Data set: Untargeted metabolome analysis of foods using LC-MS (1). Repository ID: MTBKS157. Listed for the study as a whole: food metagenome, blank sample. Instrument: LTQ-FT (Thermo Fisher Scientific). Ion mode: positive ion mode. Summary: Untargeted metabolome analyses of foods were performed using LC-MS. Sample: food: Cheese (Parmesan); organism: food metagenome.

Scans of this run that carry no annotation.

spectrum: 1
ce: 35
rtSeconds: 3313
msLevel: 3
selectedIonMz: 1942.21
ms2:
- [1796.2805, 173]
- [1798.6235, 161]
- [1820.6196, 105]
- [1855.0139, 121]
- [1870.0920, 157]
- [1871.0054, 85]
- [1876.4641, 82]
- [1883.4121, 125]
- [1897.0554, 89]
- [1913.1013, 999]
- [1914.2300, 830]
- [1916.5784, 158]
- [1923.9094, 221]
- [1925.0679, 234]

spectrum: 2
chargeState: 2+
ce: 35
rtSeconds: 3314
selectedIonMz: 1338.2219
ms2:
- [1934.7313, 304]
- [1937.0192, 590]
- [1943.8419, 527]
- [1959.2277, 112]
- [1966.0588, 382]
- [1967.3846, 739]
- [1969.5232, 139]
- [1970.6544, 245]
- [1980.7125, 266]
- [1988.0447, 412]
- [1991.0094, 460]
- [1993.1971, 419]
- [1997.1604, 999]
- [1998.7599, 180]

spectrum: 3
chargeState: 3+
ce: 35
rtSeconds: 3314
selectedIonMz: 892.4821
ms2:
- [735.4213, 177]
- [739.1780, 267]
- [804.7368, 132]
- [806.4670, 291]
- [812.6751, 154]
- [837.6849, 751]
- [935.7647, 999]
- [971.3968, 730]
- [1093.1455, 279]
- [1093.7563, 268]
- [1199.4731, 110]
- [1206.4547, 523]
- [1256.0916, 412]
- [1990.9447, 109]

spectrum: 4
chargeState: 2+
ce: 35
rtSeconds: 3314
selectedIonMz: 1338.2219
ms2:
- [735.4342, 347]
- [736.4333, 152]
- [806.4414, 365]
- [807.4642, 183]
- [1256.3322, 307]
- [1772.0636, 151]
- [1870.1407, 525]
- [1871.1268, 999]
- [1872.1830, 299]
- [1941.2722, 451]
- [1942.1648, 812]
- [1943.1742, 278]
- [1972.6476, 122]
- [1981.4486, 156]

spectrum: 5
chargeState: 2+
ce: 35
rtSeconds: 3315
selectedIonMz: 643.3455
ms2:
- [230.1787, 78]
- [285.1460, 113]
- [419.8950, 33]
- [448.2126, 263]
- [501.3592, 29]
- [550.8872, 27]
- [594.4910, 56]
- [609.4868, 86]
- [692.3137, 44]
- [772.5026, 41]
- [838.5806, 999]
- [1001.5494, 197]
- [1055.8456, 95]
- [1056.4822, 442]

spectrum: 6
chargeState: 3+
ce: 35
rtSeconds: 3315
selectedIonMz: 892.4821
ms2:
- [735.3554, 164]
- [739.5834, 200]
- [806.3550, 272]
- [828.8343, 170]
- [837.9960, 985]
- [936.0054, 999]
- [936.7127, 769]
- [971.3843, 565]
- [972.1464, 507]
- [1093.8582, 711]
- [1206.9709, 556]
- [1256.5664, 674]
- [1860.0228, 181]
- [1996.4091, 449]

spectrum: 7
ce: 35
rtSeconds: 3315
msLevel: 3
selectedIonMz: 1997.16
ms2:
- [1910.6555, 163]
- [1912.3779, 254]
- [1934.3293, 491]
- [1951.5178, 159]
- [1955.9250, 202]
- [1959.9561, 171]
- [1977.7146, 278]
- [1982.5491, 999]
- [1983.4377, 166]
- [1985.3240, 348]
- [1989.4424, 714]
- [1990.8386, 318]
- [1993.4875, 281]
- [1994.4851, 360]

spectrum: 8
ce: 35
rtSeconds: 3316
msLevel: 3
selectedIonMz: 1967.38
ms2:
- [1855.8484, 295]
- [1862.6904, 301]
- [1883.2827, 245]
- [1920.8923, 460]
- [1923.5686, 809]
- [1926.2292, 773]
- [1933.7336, 518]
- [1939.5525, 211]
- [1940.2527, 999]
- [1941.5056, 237]
- [1954.6091, 335]
- [1961.0134, 211]
- [1964.2341, 614]
- [1965.8091, 197]

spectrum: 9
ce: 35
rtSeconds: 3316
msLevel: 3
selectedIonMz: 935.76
ms2:
- [739.2063, 188]
- [800.9232, 178]
- [810.6661, 279]
- [812.4283, 367]
- [839.2928, 171]
- [851.2795, 270]
- [862.1620, 212]
- [878.9366, 350]
- [886.2526, 254]
- [912.9637, 174]
- [913.6661, 225]
- [918.3987, 978]
- [921.7695, 999]
- [926.7533, 279]

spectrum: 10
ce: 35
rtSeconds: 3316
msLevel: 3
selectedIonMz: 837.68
ms2:
- [298.3435, 152]
- [326.1784, 105]
- [372.5329, 107]
- [471.2153, 407]
- [570.3210, 459]
- [641.3079, 217]
- [706.5646, 727]
- [723.5240, 131]
- [738.9767, 428]
- [740.6835, 363]
- [800.2632, 145]
- [801.1920, 238]
- [804.5297, 999]
- [812.4747, 217]

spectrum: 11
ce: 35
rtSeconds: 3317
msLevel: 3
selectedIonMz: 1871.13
ms2:
- [1131.6658, 31]
- [1740.9293, 28]
- [1743.1770, 49]
- [1770.4525, 55]
- [1771.1204, 89]
- [1772.2450, 88]
- [1798.1765, 39]
- [1824.7628, 32]
- [1825.8748, 38]
- [1842.0809, 999]
- [1843.1842, 620]
- [1851.2666, 34]
- [1853.1066, 76]
- [1854.1771, 77]

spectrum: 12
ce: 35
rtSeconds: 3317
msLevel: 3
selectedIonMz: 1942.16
ms2:
- [1833.7214, 58]
- [1862.4597, 188]
- [1869.9573, 170]
- [1876.4934, 59]
- [1880.4124, 56]
- [1896.4880, 55]
- [1897.2942, 171]
- [1912.5432, 169]
- [1913.2041, 999]
- [1914.2278, 628]
- [1922.1667, 97]
- [1923.5171, 236]
- [1924.2776, 230]
- [1925.1794, 324]

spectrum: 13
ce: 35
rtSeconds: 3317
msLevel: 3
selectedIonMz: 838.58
ms2:
- [337.3006, 64]
- [365.3408, 117]
- [399.1874, 14]
- [440.1537, 24]
- [576.5179, 17]
- [577.3604, 141]
- [581.5344, 24]
- [591.5412, 17]
- [594.3923, 999]
- [609.3995, 250]
- [706.5638, 20]
- [741.3259, 25]
- [803.6590, 18]
- [821.4200, 258]

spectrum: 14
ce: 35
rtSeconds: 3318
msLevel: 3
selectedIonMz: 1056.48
ms2:
- [365.4559, 704]
- [514.5140, 202]
- [609.1333, 505]
- [663.8997, 386]
- [664.8134, 277]
- [767.5858, 278]
- [772.4510, 247]
- [812.4502, 287]
- [846.5704, 999]
- [889.5101, 136]
- [893.8064, 436]
- [959.6495, 403]
- [1028.4763, 150]
- [1038.5685, 161]

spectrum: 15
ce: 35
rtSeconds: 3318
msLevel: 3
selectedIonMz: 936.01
ms2:
- [714.8430, 281]
- [801.4676, 139]
- [848.5084, 151]
- [850.5867, 281]
- [865.3389, 336]
- [869.0012, 442]
- [877.0068, 145]
- [879.3629, 999]
- [886.4134, 718]
- [913.6592, 527]
- [918.4111, 784]
- [919.1053, 627]
- [919.9051, 152]
- [922.1019, 613]

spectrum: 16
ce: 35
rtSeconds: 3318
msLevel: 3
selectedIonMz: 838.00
ms2:
- [326.1751, 94]
- [464.9598, 85]
- [558.9048, 298]
- [641.4160, 47]
- [642.5223, 83]
- [749.5276, 73]
- [761.8315, 472]
- [804.7014, 999]
- [805.7044, 320]
- [807.5500, 52]
- [813.8234, 96]

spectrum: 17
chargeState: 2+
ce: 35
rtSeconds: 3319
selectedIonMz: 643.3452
ms2:
- [230.1175, 114]
- [285.1597, 84]
- [448.0954, 264]
- [501.3508, 52]
- [550.8163, 23]
- [594.4636, 72]
- [609.4590, 85]
- [692.1266, 54]
- [741.4323, 23]
- [772.4360, 50]
- [838.4924, 999]
- [1001.5414, 164]
- [1055.7614, 55]
- [1056.4579, 490]

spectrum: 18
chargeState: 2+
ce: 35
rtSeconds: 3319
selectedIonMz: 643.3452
ms2:
- [230.1665, 94]
- [285.0135, 94]
- [420.0161, 32]
- [448.0983, 286]
- [501.3102, 52]
- [594.4932, 70]
- [609.3752, 111]
- [692.3536, 52]
- [772.6312, 31]
- [838.4665, 999]
- [839.4770, 133]
- [1001.5825, 155]
- [1056.3547, 500]
- [1057.4500, 84]

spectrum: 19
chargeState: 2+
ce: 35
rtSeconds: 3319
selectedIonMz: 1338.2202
ms2:
- [735.4911, 289]
- [806.5403, 460]
- [1870.0804, 859]
- [1930.0436, 282]
- [1937.8734, 280]
- [1940.6315, 999]
- [1941.4596, 651]
- [1958.2000, 418]
- [1962.2592, 576]
- [1977.2732, 278]
- [1989.6526, 418]
- [1994.7219, 334]
- [1996.2122, 336]
- [1999.0823, 272]

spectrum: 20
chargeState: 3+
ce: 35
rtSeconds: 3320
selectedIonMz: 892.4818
ms2:
- [735.4902, 171]
- [738.9339, 174]
- [806.4059, 330]
- [837.7393, 912]
- [926.9341, 145]
- [935.8657, 999]
- [936.6390, 137]
- [971.2841, 717]
- [1093.2114, 450]
- [1093.8199, 299]
- [1206.5300, 516]
- [1255.9639, 380]
- [1970.2600, 132]
- [1977.4132, 417]

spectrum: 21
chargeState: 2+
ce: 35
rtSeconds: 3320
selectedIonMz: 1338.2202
ms2:
- [735.4225, 238]
- [736.4470, 127]
- [806.4092, 286]
- [807.4469, 165]
- [1256.2952, 186]
- [1771.0321, 85]
- [1772.0966, 145]
- [1870.0690, 441]
- [1871.1047, 999]
- [1872.1281, 139]
- [1941.3500, 457]
- [1942.2062, 739]
- [1943.1755, 167]
- [1995.5798, 72]

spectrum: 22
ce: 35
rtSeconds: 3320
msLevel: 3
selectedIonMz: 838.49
ms2:
- [337.2428, 77]
- [365.2094, 142]
- [462.4472, 10]
- [467.2361, 13]
- [577.4348, 150]
- [581.3733, 34]
- [591.6291, 13]
- [594.4006, 999]
- [595.0375, 17]
- [609.4861, 293]
- [706.4662, 27]
- [741.4829, 23]
- [820.6196, 43]
- [821.5685, 276]

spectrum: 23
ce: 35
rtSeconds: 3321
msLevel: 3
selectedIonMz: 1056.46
ms2:
- [368.3539, 432]
- [550.1072, 657]
- [609.6063, 633]
- [645.3318, 195]
- [691.9861, 679]
- [715.7911, 999]
- [755.8587, 657]
- [776.7236, 726]
- [812.4596, 413]
- [893.5044, 629]
- [957.6580, 358]
- [1028.5425, 694]

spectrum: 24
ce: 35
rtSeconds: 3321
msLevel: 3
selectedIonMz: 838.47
ms2:
- [337.2795, 51]
- [365.3303, 111]
- [439.7181, 11]
- [577.5180, 117]
- [581.5851, 12]
- [591.5962, 30]
- [594.3898, 999]
- [609.4273, 235]
- [706.6191, 32]
- [724.5369, 13]
- [741.6349, 23]
- [803.7636, 10]
- [820.5447, 33]
- [821.5496, 169]

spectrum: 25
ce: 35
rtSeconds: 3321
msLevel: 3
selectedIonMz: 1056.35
ms2:
- [410.7916, 534]
- [545.2204, 555]
- [658.0699, 545]
- [790.4419, 332]
- [812.4602, 215]
- [902.7039, 224]
- [914.6219, 320]
- [1028.6433, 364]
- [1038.6772, 999]

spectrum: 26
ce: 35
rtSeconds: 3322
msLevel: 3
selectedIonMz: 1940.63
ms2:
- [1776.7720, 82]
- [1876.2407, 75]
- [1880.9529, 45]
- [1883.3840, 104]
- [1903.9983, 53]
- [1907.1665, 195]
- [1908.2161, 999]
- [1910.4600, 95]
- [1917.5801, 183]
- [1929.3875, 72]
- [1930.4409, 62]
- [1931.0828, 81]
- [1933.8230, 95]
- [1935.8669, 64]

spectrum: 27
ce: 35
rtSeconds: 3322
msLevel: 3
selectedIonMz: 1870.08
ms2:
- [960.8060, 79]
- [1080.0157, 84]
- [1728.9343, 106]
- [1771.0522, 204]
- [1779.5820, 260]
- [1783.9301, 405]
- [1804.1652, 768]
- [1816.4755, 248]
- [1823.7120, 93]
- [1830.4718, 134]
- [1841.9249, 999]
- [1855.5321, 150]
- [1857.3885, 776]
- [1858.8859, 140]

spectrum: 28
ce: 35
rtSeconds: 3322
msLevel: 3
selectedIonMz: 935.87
ms2:
- [788.4767, 305]
- [792.3798, 299]
- [812.6743, 294]
- [850.7437, 340]
- [878.2648, 278]
- [879.1879, 828]
- [886.4402, 999]
- [887.3237, 271]
- [912.6520, 579]
- [913.3704, 415]
- [917.7817, 886]
- [918.6944, 756]
- [921.7045, 559]
- [922.3256, 269]

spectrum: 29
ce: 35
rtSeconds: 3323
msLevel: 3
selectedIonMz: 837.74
ms2:
- [298.2600, 99]
- [528.0322, 109]
- [542.2159, 83]
- [571.2357, 299]
- [613.3817, 89]
- [624.2416, 70]
- [641.5914, 475]
- [737.2592, 272]
- [739.5628, 301]
- [740.5684, 999]
- [801.0033, 157]
- [804.7599, 663]
- [815.1491, 106]
- [822.3079, 295]

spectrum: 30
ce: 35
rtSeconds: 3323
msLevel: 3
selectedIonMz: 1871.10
ms2:
- [1728.7239, 21]
- [1739.8221, 20]
- [1770.9733, 136]
- [1772.0099, 65]
- [1813.0148, 40]
- [1819.8441, 98]
- [1825.0343, 47]
- [1825.9419, 32]
- [1836.2418, 22]
- [1842.0278, 999]
- [1843.0397, 396]
- [1852.8329, 106]
- [1854.1752, 35]
- [1858.5902, 23]
